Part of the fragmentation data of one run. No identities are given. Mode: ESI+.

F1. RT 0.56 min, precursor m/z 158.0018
* 148.0174 -> 61
* 125.0016 -> 999
* 106.9911 -> 416
* 97.0069 -> 361
* 78.9966 -> 69

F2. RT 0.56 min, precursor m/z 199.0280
* 176.0123 -> 399
* 158.0019 -> 512
* 148.0175 -> 52
* 125.0017 -> 999
* 106.9912 -> 355
* 97.0070 -> 166
* 90.9761 -> 86

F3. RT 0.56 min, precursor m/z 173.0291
* 173.0289 -> 58
* 150.0132 -> 999
* 132.0026 -> 137
* 122.0184 -> 503
* 99.0026 -> 84

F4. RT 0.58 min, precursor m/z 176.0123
* 176.0122 -> 219
* 158.0018 -> 208
* 148.0174 -> 63
* 125.0017 -> 999
* 106.9912 -> 287
* 97.0070 -> 221

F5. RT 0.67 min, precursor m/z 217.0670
* 217.0669 -> 999
* 199.1509 -> 58
* 134.8856 -> 9
* 90.9761 -> 59
* 80.9475 -> 201

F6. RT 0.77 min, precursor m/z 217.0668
* 217.0670 -> 999
* 211.8990 -> 17
* 199.1492 -> 23
* 193.8889 -> 114
* 188.9732 -> 13
* 175.9119 -> 17
* 175.8782 -> 20
* 170.9481 -> 21
* 170.9066 -> 37
* 152.9372 -> 55
* 152.8962 -> 81
* 151.9378 -> 20
* 134.8855 -> 64
* 134.8519 -> 30
* 128.9498 -> 14
* 126.9543 -> 10
* 101.0134 -> 8
* 93.9010 -> 9
* 90.9758 -> 11
* 80.9477 -> 18

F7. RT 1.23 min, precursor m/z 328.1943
* 310.1627 -> 331
* 268.0719 -> 786
* 196.0518 -> 987
* 191.0905 -> 999
* 121.0736 -> 367
* 83.8975 -> 267

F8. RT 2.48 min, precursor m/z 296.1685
* 278.8833 -> 822
* 278.1739 -> 999
* 249.9101 -> 337
* 248.1625 -> 361
* 197.9674 -> 392
* 137.0783 -> 656
* 136.0748 -> 808
* 128.1060 -> 792
* 117.0536 -> 741
* 86.0958 -> 393
* 84.9593 -> 340
* 84.0441 -> 393
* 79.9143 -> 298

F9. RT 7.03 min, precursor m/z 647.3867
* 629.3723 -> 390
* 611.3371 -> 196
* 540.2916 -> 143
* 522.2815 -> 306
* 156.1009 -> 999

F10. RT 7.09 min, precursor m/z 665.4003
* 665.4035 -> 999
* 647.3942 -> 123
* 385.2135 -> 72
* 221.1519 -> 121
* 207.1366 -> 86
* 189.1255 -> 83
* 173.0949 -> 91
* 167.1055 -> 165
* 163.1107 -> 173
* 161.0948 -> 131
* 159.1159 -> 81
* 157.1002 -> 85
* 155.1056 -> 149
* 151.0745 -> 102
* 149.0951 -> 126
* 147.0793 -> 96
* 145.1002 -> 134
* 137.0952 -> 109
* 135.0796 -> 115
* 133.1003 -> 103
* 131.0842 -> 90
* 123.0795 -> 79
* 121.1003 -> 212
* 121.0640 -> 72
* 119.0847 -> 146
* 109.1004 -> 181
* 109.0642 -> 98
* 107.0848 -> 167
* 105.0690 -> 103
* 97.0641 -> 110
* 95.0850 -> 107
* 95.0485 -> 156
* 93.0694 -> 148
* 91.0536 -> 86
* 83.0487 -> 74
* 81.0695 -> 132

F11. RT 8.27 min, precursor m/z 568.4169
* 568.4250 -> 999
* 550.4076 -> 286
* 532.3960 -> 240
* 514.3870 -> 91
* 472.3759 -> 39
* 408.2772 -> 32
* 298.1996 -> 108
* 280.1886 -> 72
* 270.2048 -> 28
* 252.1943 -> 33
* 196.1319 -> 29
* 193.0846 -> 230
* 161.1312 -> 29
* 161.0949 -> 29
* 147.1160 -> 64
* 145.1002 -> 38
* 142.0854 -> 123
* 137.0953 -> 34
* 135.0794 -> 33
* 133.1004 -> 49
* 125.0954 -> 34
* 121.1003 -> 63
* 119.0847 -> 50
* 117.0537 -> 60
* 109.1006 -> 72
* 109.0642 -> 34
* 107.0848 -> 71
* 105.0695 -> 35
* 99.0436 -> 28
* 97.0642 -> 112
* 95.0849 -> 64
* 95.0485 -> 30
* 93.0695 -> 43
* 89.0591 -> 50
* 85.0643 -> 42
* 81.0696 -> 66

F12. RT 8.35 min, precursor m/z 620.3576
* 620.3569 -> 999
* 577.3510 -> 23
* 559.3409 -> 39
* 548.3370 -> 403
* 505.3325 -> 24
* 487.3207 -> 165
* 429.2802 -> 47
* 133.0853 -> 19
* 89.0591 -> 21

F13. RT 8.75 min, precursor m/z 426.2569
* 426.2585 -> 630
* 337.1736 -> 263
* 265.1165 -> 999
* 193.0594 -> 593
* 175.0491 -> 60
* 85.0644 -> 79

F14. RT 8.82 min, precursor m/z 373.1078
* 350.0921 -> 75
* 345.0868 -> 93
* 327.0763 -> 415
* 309.0653 -> 45
* 237.9678 -> 79
* 232.9623 -> 140
* 214.9518 -> 999
* 196.9413 -> 284

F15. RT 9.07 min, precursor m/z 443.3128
* 425.3027 -> 999
* 407.2942 -> 359
* 355.2246 -> 261
* 343.2237 -> 217
* 175.1107 -> 230
* 173.1314 -> 234
* 173.0952 -> 350
* 171.1153 -> 233
* 167.1056 -> 195
* 161.0952 -> 231
* 159.1159 -> 253
* 157.1002 -> 244
* 149.1315 -> 242
* 147.1158 -> 341
* 145.1004 -> 330
* 135.1158 -> 254
* 135.0795 -> 205
* 133.1003 -> 390
* 131.0846 -> 233
* 123.1160 -> 495
* 123.0796 -> 271
* 121.1004 -> 509
* 121.0640 -> 189
* 119.0847 -> 396
* 111.0798 -> 268
* 109.1005 -> 585
* 109.0642 -> 258
* 107.0848 -> 615
* 105.0692 -> 351
* 97.0642 -> 218
* 95.0849 -> 723
* 95.0485 -> 214
* 93.0693 -> 491
* 85.0643 -> 198
* 83.0851 -> 372
* 81.0695 -> 905

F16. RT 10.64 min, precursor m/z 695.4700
* 359.2296 -> 999
* 247.1055 -> 526
* 134.9809 -> 726

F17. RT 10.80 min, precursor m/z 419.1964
* 419.1959 -> 71
* 307.0719 -> 257
* 195.0038 -> 63
* 194.9474 -> 999
* 149.0224 -> 155
* 120.9653 -> 787
* 114.9816 -> 44
* 97.0641 -> 45

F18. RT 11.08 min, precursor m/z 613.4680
* 113.1318 -> 51
* 82.9889 -> 999

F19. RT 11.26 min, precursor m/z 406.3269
* 406.3271 -> 999
* 360.3214 -> 838
* 109.1004 -> 36

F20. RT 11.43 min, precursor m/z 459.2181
* 459.2142 -> 539
* 403.2009 -> 999
* 347.1387 -> 478
* 347.0933 -> 233
* 323.1621 -> 57
* 291.0763 -> 551
* 225.0906 -> 119
* 209.1137 -> 200
* 113.0201 -> 100
* 112.0124 -> 42

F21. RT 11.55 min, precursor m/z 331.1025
* 331.1026 -> 999
* 218.9782 -> 515
* 218.9086 -> 80
* 124.9368 -> 393

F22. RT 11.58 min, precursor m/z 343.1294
* 343.1303 -> 999
* 313.1596 -> 107
* 302.1427 -> 57
* 283.1489 -> 76
* 253.1406 -> 45
* 215.1407 -> 37
* 185.9475 -> 32
* 159.1157 -> 33
* 157.0118 -> 30
* 142.9671 -> 35
* 123.1160 -> 35
* 106.0686 -> 29
* 105.1414 -> 34
* 95.0853 -> 34
* 87.0438 -> 30
* 85.0642 -> 38
* 83.0851 -> 69
* 81.0697 -> 49

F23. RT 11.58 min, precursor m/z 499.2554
* 481.2450 -> 999
* 425.1829 -> 42
* 226.9503 -> 152
* 158.9632 -> 124
* 90.9761 -> 168

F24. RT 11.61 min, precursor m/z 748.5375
* 705.4963 -> 999
* 579.3567 -> 440
* 453.2158 -> 397
* 327.0764 -> 561
* 85.1009 -> 115

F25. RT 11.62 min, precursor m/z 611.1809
* 611.1805 -> 48
* 419.9929 -> 169
* 418.9922 -> 86
* 416.0344 -> 83
* 374.0787 -> 172
* 373.0780 -> 120
* 356.0684 -> 999
* 355.0677 -> 679
* 345.9745 -> 85
* 344.9743 -> 72
* 304.0185 -> 68
* 303.0183 -> 85
* 300.0604 -> 361
* 299.0599 -> 410
* 286.0081 -> 328
* 285.0079 -> 493
* 269.9770 -> 64
* 268.9767 -> 92
* 240.0944 -> 281
* 239.0935 -> 456
* 225.0412 -> 49
* 222.0833 -> 62
* 221.0829 -> 97
* 168.0547 -> 79
* 167.0544 -> 299
* 149.0440 -> 104
* 114.0726 -> 107
* 92.0554 -> 70
* 91.0568 -> 888

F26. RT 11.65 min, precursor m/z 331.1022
* 331.1024 -> 999
* 218.9782 -> 531
* 124.9368 -> 412

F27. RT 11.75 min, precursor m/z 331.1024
* 331.1024 -> 999
* 218.9782 -> 513
* 187.1876 -> 87
* 186.1839 -> 67
* 142.9472 -> 21
* 124.9367 -> 351
* 114.0985 -> 31
* 113.0957 -> 43

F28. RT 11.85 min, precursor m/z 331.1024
* 331.1025 -> 999
* 218.9781 -> 560
* 124.9367 -> 441
* 91.8657 -> 24

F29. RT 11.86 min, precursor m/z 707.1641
* 707.1646 -> 999
* 664.4535 -> 96
* 657.6642 -> 19
* 608.3919 -> 137
* 581.3635 -> 40
* 552.3270 -> 124
* 551.3203 -> 38
* 496.2662 -> 190
* 495.2597 -> 90
* 454.2186 -> 26
* 440.2051 -> 69
* 439.2022 -> 34
* 426.5001 -> 21
* 386.8208 -> 19
* 383.1371 -> 30
* 367.1970 -> 43
* 328.0793 -> 67
* 327.0746 -> 43
* 242.7392 -> 20
* 206.7796 -> 19
* 142.9377 -> 26

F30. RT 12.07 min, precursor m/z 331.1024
* 331.1024 -> 999
* 218.9781 -> 510
* 159.1151 -> 21
* 124.9367 -> 335

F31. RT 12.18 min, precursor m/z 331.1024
* 331.1024 -> 999
* 249.0869 -> 30
* 237.1495 -> 24
* 218.9781 -> 591
* 124.9367 -> 404

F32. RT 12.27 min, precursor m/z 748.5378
* 705.4965 -> 999
* 579.3564 -> 428
* 453.2163 -> 344
* 327.0762 -> 579
* 85.1008 -> 121

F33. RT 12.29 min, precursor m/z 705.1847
* 705.1859 -> 999
* 579.3563 -> 239
* 541.1321 -> 17
* 453.2158 -> 190
* 371.1614 -> 47
* 365.1801 -> 42
* 357.1469 -> 49
* 357.0661 -> 25
* 327.0757 -> 325
* 250.8824 -> 16
* 200.9280 -> 13
* 198.1696 -> 17
* 185.9050 -> 15
* 105.0681 -> 17
* 97.9257 -> 14
* 91.8653 -> 30
* 91.0568 -> 27
* 85.1008 -> 86

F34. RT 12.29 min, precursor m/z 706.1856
* 706.1866 -> 459
* 663.4499 -> 412
* 607.3877 -> 582
* 580.3581 -> 87
* 551.3252 -> 552
* 495.2629 -> 999
* 454.2195 -> 52
* 439.2005 -> 540
* 383.1389 -> 246
* 328.0800 -> 45
* 327.0757 -> 186

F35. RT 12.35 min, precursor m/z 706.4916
* 663.4500 -> 313
* 607.3868 -> 482
* 580.3588 -> 93
* 551.3246 -> 466
* 495.2629 -> 999
* 454.2194 -> 49
* 453.2166 -> 47
* 439.2010 -> 501
* 383.1386 -> 274
* 328.0799 -> 73
* 327.0758 -> 202

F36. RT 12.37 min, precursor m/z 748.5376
* 705.4968 -> 999
* 579.3563 -> 414
* 453.2162 -> 351
* 327.0760 -> 551
* 251.0460 -> 54
* 85.1008 -> 164

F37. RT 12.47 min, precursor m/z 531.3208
* 531.3209 -> 242
* 419.1964 -> 375
* 411.2478 -> 48
* 307.0720 -> 762
* 268.1320 -> 46
* 227.1062 -> 999
* 194.9471 -> 112
* 142.9375 -> 58
* 120.9653 -> 129

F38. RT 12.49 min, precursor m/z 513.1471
* 445.1601 -> 399
* 401.1706 -> 494
* 365.2039 -> 999
* 321.2149 -> 89
* 164.9199 -> 45
* 142.9375 -> 80

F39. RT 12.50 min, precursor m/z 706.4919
* 663.4490 -> 324
* 607.3871 -> 471
* 580.3595 -> 74
* 551.3242 -> 463
* 495.2632 -> 999
* 454.2198 -> 57
* 439.2004 -> 520
* 383.1381 -> 291
* 328.0815 -> 68
* 327.0762 -> 216

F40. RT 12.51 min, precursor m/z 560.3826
* 517.3409 -> 999
* 391.2008 -> 440
* 265.0609 -> 683
* 85.1008 -> 107

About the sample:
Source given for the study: environmental samples
Acquired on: Q Exactive
Study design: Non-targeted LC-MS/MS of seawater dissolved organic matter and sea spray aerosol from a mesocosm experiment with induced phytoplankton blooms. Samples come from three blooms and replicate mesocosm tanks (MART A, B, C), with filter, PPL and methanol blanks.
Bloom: 2
Time: time point B
Setting: BEAST 2018 mesocosm experiment
Material: sea spray aerosol
Study: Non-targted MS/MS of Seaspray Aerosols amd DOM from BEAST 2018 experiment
